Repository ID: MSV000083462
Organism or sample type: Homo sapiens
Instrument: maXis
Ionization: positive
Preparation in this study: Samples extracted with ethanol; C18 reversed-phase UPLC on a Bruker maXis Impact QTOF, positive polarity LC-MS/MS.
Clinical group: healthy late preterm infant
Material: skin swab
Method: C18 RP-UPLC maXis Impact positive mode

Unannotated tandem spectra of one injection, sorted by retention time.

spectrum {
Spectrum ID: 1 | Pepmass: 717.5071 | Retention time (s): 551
115.075  23
117.091  81
157.104  25
157.119  26
175.133  68
186.124  31
233.173  43
313.199  30
331.210  42
371.240  25
389.250  100
447.293  97
448.301  24
505.336  66
563.378  73
564.381  20
621.422  64
679.460  40
}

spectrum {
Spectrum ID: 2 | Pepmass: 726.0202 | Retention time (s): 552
117.089  49
157.104  36
157.121  29
175.133  62
186.123  38
313.194  40
331.209  32
389.248  61
447.296  78
448.295  29
505.337  80
563.378  54
621.422  61
679.463  37
723.399  35
723.481  100
723.600  32
724.491  47
}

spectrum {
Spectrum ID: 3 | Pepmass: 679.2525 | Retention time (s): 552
337.105  46
338.109  10
339.111  2
364.357  1
365.137  100
366.140  22
367.148  3
381.385  6
382.389  3
645.632  7
646.628  2
647.623  1
677.418  2
677.465  2
}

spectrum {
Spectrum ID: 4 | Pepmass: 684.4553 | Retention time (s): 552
115.078  5
337.105  9
338.106  7
365.135  10
366.141  12
367.145  10
381.384  22
382.388  9
505.326  4
645.629  22
646.636  14
661.447  7
680.961  3
681.452  9
684.454  100
}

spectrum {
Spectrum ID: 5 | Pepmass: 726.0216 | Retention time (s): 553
117.090  39
175.131  38
186.123  28
233.179  16
313.196  20
337.106  100
338.107  20
389.249  33
390.256  18
447.289  25
505.335  33
563.386  25
621.413  17
679.456  26
723.392  15
723.486  28
724.396  21
724.480  26
}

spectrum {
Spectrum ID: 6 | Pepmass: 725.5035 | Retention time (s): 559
115.075  12
117.092  11
186.123  8
311.182  9
323.089  8
337.108  27
389.252  16
447.304  10
525.343  8
667.324  9
679.478  12
722.477  8
723.394  23
723.482  33
723.607  11
725.493  100
}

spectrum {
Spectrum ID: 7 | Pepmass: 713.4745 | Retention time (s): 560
81.032  6
108.088  9
115.076  12
117.091  9
157.104  5
175.131  4
186.126  5
337.108  5
387.237  4
389.249  5
445.276  4
447.295  8
505.326  6
679.459  4
690.471  5
710.475  7
711.431  6
713.475  100
}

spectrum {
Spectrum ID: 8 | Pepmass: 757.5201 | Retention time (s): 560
117.091  1
175.134  1
186.125  1
215.146  1
233.170  1
337.107  1
365.143  1
389.255  1
447.284  2
505.338  2
563.377  2
621.424  2
737.512  1
754.492  3
755.450  2
755.501  1
757.521  100
}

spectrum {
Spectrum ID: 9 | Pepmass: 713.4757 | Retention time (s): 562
87.046  3
115.076  5
117.092  3
137.105  5
157.124  4
166.125  3
337.106  7
389.250  4
438.290  3
447.296  5
467.306  3
505.339  3
563.379  6
621.421  3
690.470  3
710.461  10
711.461  4
713.476  100
}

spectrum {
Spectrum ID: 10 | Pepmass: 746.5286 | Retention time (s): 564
115.076  51
117.091  93
157.105  26
157.122  34
175.133  61
233.175  40
313.202  23
331.210  37
389.252  77
390.253  25
445.279  23
447.294  100
448.299  26
505.335  93
563.376  73
621.421  61
679.461  49
737.504  38
}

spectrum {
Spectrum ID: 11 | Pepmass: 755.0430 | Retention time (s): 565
115.075  30
117.090  88
157.119  26
175.132  36
186.125  39
233.175  46
313.201  23
337.106  24
389.251  33
445.279  24
447.292  67
448.296  24
505.338  92
563.378  73
621.420  72
679.460  86
737.510  33
753.488  100
}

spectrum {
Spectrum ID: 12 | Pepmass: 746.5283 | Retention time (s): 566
115.076  86
117.091  94
157.120  41
175.133  81
233.174  39
313.198  33
331.209  45
387.235  34
389.252  100
445.277  36
447.293  91
503.320  34
505.334  93
563.377  71
621.418  72
679.461  53
680.469  26
737.503  49
}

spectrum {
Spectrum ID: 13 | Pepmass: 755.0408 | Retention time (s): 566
115.075  46
117.089  40
157.103  38
157.127  17
186.121  19
233.172  28
337.105  28
338.107  16
371.246  20
389.247  42
447.296  41
505.334  46
563.375  27
619.409  19
621.418  45
679.461  22
737.501  39
753.488  100
}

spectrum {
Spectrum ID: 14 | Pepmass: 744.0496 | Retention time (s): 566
115.075  97
117.092  78
157.101  30
175.133  63
233.173  35
331.211  28
387.234  32
389.252  83
445.278  39
447.294  100
503.318  29
505.333  79
561.364  39
563.379  59
621.419  70
679.459  56
737.506  55
742.499  38
}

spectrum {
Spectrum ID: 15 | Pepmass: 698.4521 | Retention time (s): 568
87.044  5
117.092  4
337.102  6
384.322  13
401.353  7
675.459  9
698.449  100
}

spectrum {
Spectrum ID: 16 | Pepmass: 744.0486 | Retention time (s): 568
99.082  20
115.075  60
117.091  47
175.133  28
233.173  23
331.210  17
387.239  28
389.253  38
445.276  28
447.293  54
503.321  24
505.336  39
563.377  35
621.426  39
677.445  23
679.463  36
737.502  24
742.497  100
}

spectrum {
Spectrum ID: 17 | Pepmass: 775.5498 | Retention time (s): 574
115.075  30
117.091  81
157.104  36
157.121  31
175.134  77
186.125  36
233.175  24
331.207  28
389.251  100
447.294  85
505.335  79
506.338  23
563.377  68
564.381  21
621.422  56
679.458  54
737.502  45
738.508  22
}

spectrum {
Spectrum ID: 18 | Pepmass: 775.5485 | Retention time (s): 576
115.076  50
117.090  83
157.122  36
175.132  64
186.125  42
233.173  32
313.198  29
331.209  36
389.253  85
447.294  100
505.338  93
563.379  76
564.382  33
621.419  75
622.426  29
679.462  54
680.468  30
737.505  53
}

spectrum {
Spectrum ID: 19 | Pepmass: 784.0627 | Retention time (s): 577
115.076  32
117.090  87
157.103  32
157.124  32
175.132  67
186.123  36
233.174  39
337.107  31
389.251  73
447.291  70
448.296  32
505.338  100
563.380  75
621.427  92
622.424  39
679.462  47
726.167  41
737.506  71
}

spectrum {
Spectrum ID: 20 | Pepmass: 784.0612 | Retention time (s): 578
115.076  52
117.092  99
157.101  50
175.132  44
186.123  57
215.146  40
233.175  35
337.112  39
389.255  71
447.294  80
503.317  39
505.335  100
563.377  62
621.418  50
679.463  57
725.493  35
737.499  39
738.513  36
}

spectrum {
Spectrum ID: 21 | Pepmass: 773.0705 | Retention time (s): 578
115.076  64
117.091  71
157.103  26
175.133  61
233.175  33
389.250  75
445.279  31
447.294  100
448.298  25
503.317  29
505.333  69
561.358  22
563.377  65
564.384  24
621.418  55
679.461  52
737.503  37
771.516  51
}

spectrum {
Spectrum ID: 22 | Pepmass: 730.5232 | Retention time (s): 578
108.087  8
115.077  8
117.090  9
166.128  6
175.133  5
195.148  5
233.174  5
337.106  7
389.258  6
417.249  4
447.304  4
505.332  5
704.468  5
704.965  6
727.472  100
727.975  68
728.477  51
728.976  13
}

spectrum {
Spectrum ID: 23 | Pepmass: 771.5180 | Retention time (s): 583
115.075  8
117.090  12
157.120  6
175.133  8
233.171  5
337.103  7
367.269  4
389.250  8
445.273  9
447.298  12
503.319  6
505.337  11
563.383  6
564.379  5
621.427  12
679.470  8
737.502  7
771.518  100
}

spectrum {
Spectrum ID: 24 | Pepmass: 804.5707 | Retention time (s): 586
115.075  42
117.091  87
157.122  32
175.133  66
186.124  39
233.176  38
313.195  29
331.209  33
389.251  91
447.293  82
448.296  26
505.337  100
563.377  78
621.421  50
679.461  49
680.472  24
737.502  51
795.546  40
}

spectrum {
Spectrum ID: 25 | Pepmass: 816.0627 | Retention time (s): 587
115.074  1
117.092  2
157.102  1
175.134  1
186.125  1
337.103  2
389.254  2
447.293  3
448.302  2
505.333  3
563.379  2
621.412  2
679.460  1
680.462  1
737.490  1
795.543  1
814.554  11
816.064  100
}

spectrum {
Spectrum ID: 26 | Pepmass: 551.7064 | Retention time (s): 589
204.091  8
232.112  11
249.066  7
296.258  9
551.708  100
}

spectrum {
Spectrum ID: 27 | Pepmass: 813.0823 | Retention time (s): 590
115.071  22
117.091  32
157.102  33
157.122  34
185.116  24
186.123  24
233.175  31
313.202  30
337.102  68
389.252  48
447.295  100
505.340  35
563.384  43
621.420  30
679.468  57
737.499  28
738.507  26
795.546  47
}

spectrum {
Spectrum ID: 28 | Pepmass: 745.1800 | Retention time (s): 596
117.090  10
175.133  4
233.173  5
467.803  9
505.336  5
737.533  4
745.179  100
}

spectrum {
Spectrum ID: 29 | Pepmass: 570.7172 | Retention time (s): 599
154.053  4
174.071  6
175.072  4
203.095  9
233.111  4
247.050  3
249.061  4
337.102  3
365.140  3
447.288  3
481.234  4
570.718  100
}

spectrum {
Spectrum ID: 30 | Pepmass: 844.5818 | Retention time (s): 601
117.086  2
157.105  1
175.131  1
186.123  1
215.145  1
233.178  1
244.170  1
337.110  2
389.253  1
447.292  2
505.333  3
563.378  2
564.385  2
621.413  2
679.460  2
737.508  2
795.537  1
844.581  100
}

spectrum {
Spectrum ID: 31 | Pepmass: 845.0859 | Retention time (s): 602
115.076  2
117.097  1
175.131  2
233.174  2
273.190  2
313.201  2
337.102  2
338.111  1
365.147  1
389.247  3
447.283  2
505.338  3
563.378  3
621.422  3
679.468  2
737.497  2
843.577  20
845.085  100
}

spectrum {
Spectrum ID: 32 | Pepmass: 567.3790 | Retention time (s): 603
155.076  30
174.072  51
175.069  45
203.093  52
282.279  98
283.282  30
310.310  100
311.304  28
331.209  31
389.249  41
447.298  28
563.380  45
}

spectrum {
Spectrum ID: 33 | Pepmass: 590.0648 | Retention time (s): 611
117.089  2
155.079  3
174.070  3
175.070  3
203.089  2
232.112  2
233.109  4
249.065  2
261.138  2
365.140  2
389.256  1
447.297  2
448.300  2
481.235  2
558.018  2
563.354  2
587.047  2
590.066  100
}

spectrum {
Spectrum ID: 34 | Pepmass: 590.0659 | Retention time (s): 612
155.077  2
174.072  5
175.134  2
203.091  3
204.088  2
232.112  3
233.114  2
247.047  2
307.102  1
365.142  2
387.248  2
447.291  2
448.295  1
505.337  1
539.278  2
559.023  2
587.049  2
590.065  100
}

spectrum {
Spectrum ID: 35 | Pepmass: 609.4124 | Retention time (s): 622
174.073  4
232.114  3
329.171  2
331.213  3
409.765  2
438.289  2
438.781  2
447.288  2
496.323  3
505.334  2
525.364  2
609.414  100
}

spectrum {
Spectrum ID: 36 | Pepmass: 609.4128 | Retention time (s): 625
155.077  3
174.074  2
175.070  2
203.092  2
232.115  3
249.063  1
261.135  2
313.199  2
380.247  2
389.246  1
409.264  1
438.288  3
447.289  2
467.306  1
505.331  2
539.264  1
563.376  2
609.413  100
}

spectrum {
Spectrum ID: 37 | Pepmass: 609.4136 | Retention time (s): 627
115.076  1
117.093  2
174.072  3
175.070  2
175.133  2
203.095  3
232.116  2
261.133  1
389.249  2
409.264  1
438.290  2
447.293  3
467.317  1
496.328  1
503.321  1
505.332  3
563.372  2
609.414  100
}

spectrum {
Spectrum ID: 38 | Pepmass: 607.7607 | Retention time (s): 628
155.079  100
174.070  60
175.068  43
203.094  62
204.090  55
232.110  46
233.115  40
234.107  40
313.196  47
351.226  35
389.254  54
409.268  36
438.292  35
447.293  55
467.307  43
505.336  64
563.368  39
605.425  38
}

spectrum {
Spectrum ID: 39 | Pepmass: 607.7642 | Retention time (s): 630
174.073  84
175.071  54
203.094  85
215.144  45
232.116  65
261.145  58
389.252  100
447.293  83
481.229  53
505.334  58
563.381  60
}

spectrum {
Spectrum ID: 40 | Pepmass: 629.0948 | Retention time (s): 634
286.886  6
313.198  4
389.252  5
409.268  4
438.283  5
447.299  6
525.846  3
563.380  3
621.420  7
629.094  100
}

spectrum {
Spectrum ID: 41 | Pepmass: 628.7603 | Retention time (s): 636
115.073  1
117.093  1
174.073  1
203.095  3
204.094  1
286.887  2
331.204  2
380.252  2
389.253  3
409.272  3
438.289  2
447.295  3
467.306  2
496.318  1
505.339  2
563.374  2
621.419  3
628.761  100
}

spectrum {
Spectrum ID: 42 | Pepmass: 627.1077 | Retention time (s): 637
117.092  4
175.132  2
203.092  2
389.254  5
409.263  3
438.289  3
447.289  5
467.316  2
478.001  3
496.328  3
505.335  3
541.006  2
542.017  9
563.375  3
621.418  3
623.035  9
624.035  100
625.038  12
}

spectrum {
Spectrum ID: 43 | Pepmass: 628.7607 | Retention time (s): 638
117.091  1
203.093  2
204.091  1
232.113  2
249.064  1
313.198  1
371.242  1
389.254  3
390.256  1
409.269  3
438.288  3
447.297  3
467.310  2
496.323  1
505.338  3
563.379  2
621.417  2
628.760  100
}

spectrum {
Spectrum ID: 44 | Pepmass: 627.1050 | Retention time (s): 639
117.091  3
174.071  4
203.092  5
232.112  4
389.251  4
409.270  4
447.294  5
477.996  4
480.001  3
505.335  6
541.005  4
542.009  7
560.026  3
563.379  5
621.418  5
623.031  10
624.035  100
625.037  13
}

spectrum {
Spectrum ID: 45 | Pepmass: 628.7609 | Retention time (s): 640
117.092  3
174.072  2
203.091  1
232.112  2
233.110  1
351.229  1
380.247  2
389.248  3
409.268  3
438.289  3
447.291  3
496.327  2
505.336  2
525.355  1
554.372  1
563.375  2
621.418  3
628.760  100
}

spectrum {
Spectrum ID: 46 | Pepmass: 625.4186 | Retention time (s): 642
331.955  1
393.971  3
413.978  2
415.974  2
455.988  2
475.994  3
477.990  4
540.006  12
541.009  2
558.018  5
622.030  100
623.033  26
}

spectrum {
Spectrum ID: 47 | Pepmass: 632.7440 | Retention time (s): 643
174.070  2
268.876  3
286.884  6
288.880  4
307.111  2
447.299  4
481.236  2
563.386  2
564.374  2
621.416  4
628.758  5
629.095  45
629.429  100
629.763  69
630.098  23
630.424  5
}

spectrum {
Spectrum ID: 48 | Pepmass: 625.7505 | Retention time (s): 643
289.943  2
331.954  2
351.961  2
393.971  3
413.979  2
415.970  3
455.986  3
475.992  4
476.998  2
477.990  6
478.990  3
540.007  13
541.011  8
558.017  5
559.019  2
622.030  86
623.033  100
624.035  16
}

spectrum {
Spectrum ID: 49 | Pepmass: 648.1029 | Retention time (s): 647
175.134  4
232.112  5
233.112  5
337.106  75
338.111  10
447.292  5
496.332  4
505.328  4
648.109  100
}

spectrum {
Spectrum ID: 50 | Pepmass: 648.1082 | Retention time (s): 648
99.080  2
115.074  2
117.092  3
175.136  3
337.105  44
338.108  5
380.244  2
389.255  5
409.267  4
438.282  2
447.290  4
496.327  4
505.335  3
525.356  3
563.387  4
564.379  3
621.423  4
648.107  100
}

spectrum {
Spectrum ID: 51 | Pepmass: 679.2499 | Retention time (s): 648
254.861  3
288.880  3
290.882  4
337.106  44
338.108  10
365.136  100
366.141  22
367.149  4
677.404  6
}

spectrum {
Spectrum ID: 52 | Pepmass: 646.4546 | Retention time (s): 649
186.124  19
203.093  21
233.175  15
337.107  100
380.249  27
389.254  28
390.259  26
409.269  26
438.301  22
447.292  32
467.309  17
496.825  18
505.335  41
525.350  25
525.861  15
554.370  21
563.379  21
621.430  17
}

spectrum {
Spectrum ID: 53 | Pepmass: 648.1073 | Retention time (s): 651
117.091  2
175.131  2
337.105  14
338.103  2
342.222  2
351.219  2
371.237  2
380.241  2
389.249  3
409.269  3
438.289  3
447.297  3
467.305  2
496.332  2
505.338  4
563.376  3
621.421  3
648.107  100
}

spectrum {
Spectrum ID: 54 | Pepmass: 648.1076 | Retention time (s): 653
117.091  2
155.077  2
174.072  2
331.212  2
337.104  16
380.241  2
389.253  5
409.267  3
438.286  3
438.792  2
447.296  4
467.306  2
496.332  3
505.334  3
525.351  2
563.377  3
621.421  4
648.107  100
}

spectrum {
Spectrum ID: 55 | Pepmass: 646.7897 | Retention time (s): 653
117.091  19
203.094  20
313.196  27
331.208  33
337.105  100
371.242  22
380.246  34
389.253  60
409.264  51
409.771  25
438.289  37
438.791  22
447.292  61
467.309  27
496.332  39
505.335  55
563.376  38
621.424  45
}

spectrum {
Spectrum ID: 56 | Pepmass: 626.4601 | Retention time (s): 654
117.090  2
393.974  1
415.976  1
416.974  1
476.997  1
477.992  2
478.990  2
540.008  2
541.009  11
542.015  2
559.020  4
560.022  1
622.030  3
623.033  100
623.376  2
624.035  26
}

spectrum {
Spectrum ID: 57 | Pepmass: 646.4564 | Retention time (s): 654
117.090  49
175.133  32
313.196  31
337.105  100
351.228  40
380.240  36
389.255  69
409.268  65
409.767  40
429.285  30
438.289  69
447.292  88
467.307  59
467.811  31
496.330  41
505.336  56
563.372  46
621.417  73
}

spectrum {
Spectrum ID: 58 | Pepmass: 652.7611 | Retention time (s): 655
174.074  3
203.091  3
307.106  4
337.105  100
338.111  19
365.150  4
389.258  3
425.186  3
447.303  4
563.380  3
621.416  4
622.416  3
648.442  8
648.780  9
649.112  55
649.447  39
649.776  18
650.107  4
}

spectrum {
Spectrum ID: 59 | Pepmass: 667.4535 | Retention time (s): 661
117.096  4
203.088  5
232.110  4
387.247  4
389.254  6
438.288  7
447.296  6
496.336  4
506.338  3
563.381  8
621.420  7
667.454  100
}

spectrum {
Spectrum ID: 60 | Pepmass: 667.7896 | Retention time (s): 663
117.088  3
255.156  4
371.243  3
380.244  4
389.255  3
409.269  3
445.275  3
447.294  7
467.304  7
496.328  3
496.828  2
503.323  3
505.333  4
525.864  3
554.351  2
563.386  5
621.411  3
667.788  100
}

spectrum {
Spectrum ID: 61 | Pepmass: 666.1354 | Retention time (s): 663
117.088  45
175.130  40
233.177  39
380.243  48
409.273  37
438.288  38
438.791  41
447.298  66
448.301  40
467.313  42
467.811  65
496.331  43
505.339  67
525.362  50
554.361  35
563.378  61
621.423  100
663.474  39
}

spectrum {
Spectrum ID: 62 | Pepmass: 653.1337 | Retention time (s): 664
99.082  5
108.087  5
117.091  6
137.108  4
157.119  3
166.126  4
175.131  7
177.123  5
233.174  5
337.104  100
338.109  25
339.117  5
447.293  3
505.329  7
563.375  8
650.112  3
}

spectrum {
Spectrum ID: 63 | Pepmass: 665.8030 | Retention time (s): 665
117.090  36
233.172  41
313.198  54
371.243  59
380.248  54
389.250  67
409.266  62
438.289  79
447.294  100
467.305  53
496.336  57
496.834  45
505.334  77
525.353  38
563.384  50
564.384  32
621.420  54
663.468  33
}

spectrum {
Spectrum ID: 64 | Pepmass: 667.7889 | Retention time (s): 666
331.208  3
380.248  4
380.749  2
389.251  4
409.268  5
438.289  5
438.786  3
447.290  5
467.309  3
496.333  2
496.828  2
505.332  4
525.352  2
525.858  2
563.375  4
621.417  4
622.422  2
667.789  100
}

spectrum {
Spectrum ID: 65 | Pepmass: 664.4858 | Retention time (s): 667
117.091  56
342.219  35
351.227  35
380.253  42
389.247  65
409.270  82
409.772  40
438.288  66
438.790  65
447.294  85
467.308  79
467.810  42
496.330  64
505.335  100
525.854  38
554.373  34
563.379  60
621.418  81
}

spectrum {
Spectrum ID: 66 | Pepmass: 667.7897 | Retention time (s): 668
117.092  2
351.225  2
380.245  3
389.255  4
409.270  3
409.768  2
429.282  2
438.290  4
447.290  5
467.310  4
467.806  2
496.328  4
505.338  3
525.856  2
563.378  4
621.417  5
622.420  2
667.789  100
}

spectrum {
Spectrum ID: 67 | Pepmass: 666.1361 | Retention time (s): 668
117.090  39
313.196  49
371.236  37
380.245  82
389.251  66
409.267  70
409.770  40
438.289  73
438.791  46
447.292  100
467.308  59
467.812  45
496.327  64
505.336  70
525.348  34
525.855  40
563.377  82
621.420  72
}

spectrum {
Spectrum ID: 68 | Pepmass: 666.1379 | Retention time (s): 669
117.090  46
186.123  39
313.197  46
351.224  33
380.246  75
389.250  78
409.268  54
409.769  36
438.289  80
438.793  33
447.291  100
467.305  61
496.331  63
505.335  80
525.350  51
554.372  43
563.378  89
621.418  81
}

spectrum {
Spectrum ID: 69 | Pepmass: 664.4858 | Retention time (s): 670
117.090  40
175.132  28
313.200  29
380.247  63
389.252  92
409.266  62
409.768  45
438.288  75
438.791  39
447.294  100
467.308  70
467.813  34
496.330  83
496.831  38
505.336  65
525.351  41
563.378  50
621.422  53
}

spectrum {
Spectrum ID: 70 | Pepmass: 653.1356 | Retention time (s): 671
99.081  6
108.085  19
115.076  9
117.091  15
137.106  6
157.129  4
166.127  4
175.132  15
186.125  4
233.177  5
337.106  100
338.109  18
389.251  5
429.278  4
447.293  9
505.334  10
563.374  9
621.419  7
}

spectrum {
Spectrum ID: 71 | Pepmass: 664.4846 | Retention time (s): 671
117.091  42
351.225  48
371.239  41
380.246  78
389.252  99
409.265  83
409.768  47
438.289  88
438.786  56
447.293  100
467.309  71
467.812  44
496.328  48
505.333  97
525.351  51
563.379  80
621.421  66
622.423  42
}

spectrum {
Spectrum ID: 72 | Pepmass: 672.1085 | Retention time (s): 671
117.091  4
175.130  4
286.885  4
288.873  4
290.155  3
505.335  4
563.370  4
621.431  5
667.780  5
668.128  14
668.458  100
668.793  64
669.128  23
669.368  4
669.450  9
669.796  3
669.924  5
672.113  9
}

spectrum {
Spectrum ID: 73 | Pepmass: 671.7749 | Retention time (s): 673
175.071  3
203.092  2
232.112  2
286.886  2
307.103  2
447.294  2
505.333  2
563.383  2
621.420  2
667.459  3
667.791  13
668.124  100
668.329  2
668.458  66
668.790  29
669.123  8
669.454  4
669.934  3
}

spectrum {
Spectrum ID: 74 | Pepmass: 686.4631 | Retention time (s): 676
115.076  13
232.113  11
337.105  16
380.247  15
387.235  12
389.254  11
438.288  9
525.347  14
554.382  9
554.865  9
563.382  9
621.416  8
679.460  10
680.466  11
686.463  100
}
